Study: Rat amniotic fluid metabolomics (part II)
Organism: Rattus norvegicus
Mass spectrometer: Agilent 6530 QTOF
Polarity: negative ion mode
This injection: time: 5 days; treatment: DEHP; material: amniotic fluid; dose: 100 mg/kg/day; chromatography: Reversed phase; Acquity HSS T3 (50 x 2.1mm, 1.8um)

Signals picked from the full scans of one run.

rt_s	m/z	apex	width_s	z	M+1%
41	382.044	2.2e3	2	-	-
41	78.920	2.1e3	4	-	-
41	388.713	2.1e3	4	-	-
41	447.832	1.9e3	3	-	-
41	124.991	1.8e3	4	-	-
41	80.918	1.6e3	4	-	-
41	563.749	1.5e3	2	-	-
41	158.044	1.4e3	6	-	-
41	505.789	1.3e3	2	-	-
41	57.036	1.2e3	4	-	-
41	621.707	1.1e3	2	-	-
41	501.796	1.1e3	2	-	-
42	146.966	4.9e3	3	-	-
42	204.921	2.4e3	5	-	-
42	262.881	2.1e3	5	-	-
42	152.997	1.9e3	2	-	-
42	260.886	1.8e3	3	-	-
42	316.883	1.7e3	6	-	-
42	252.947	1.4e3	5	-	-
42	138.875	9.9e2	4	-	-
42	320.840	9.9e2	5	-	-
42	447.991	5.0e3	3	-	-
42	426.011	4.2e3	4	-	-
42	193.815	3.6e3	4	-	-
42	446.834	2.8e3	4	-	-
42	301.023	2.5e3	3	-	-
42	286.932	2.4e3	4	-	-
42	232.001	2.4e3	3	-	-
42	350.900	2.0e3	4	-	-
42	192.146	1.8e3	4	-	-
42	402.845	1.1e3	5	-	-
43	308.932	5.2e3	3	-	-
43	663.001	3.6e3	2	-	-
43	315.886	3.5e3	3	-	-
43	359.033	3.4e3	3	-	-
43	564.910	3.2e3	2	-	-
43	279.908	2.3e3	4	-	-
43	468.815	2.1e3	4	-	-
43	353.862	2.0e3	3	-	-
43	442.983	2.0e3	3	-	-
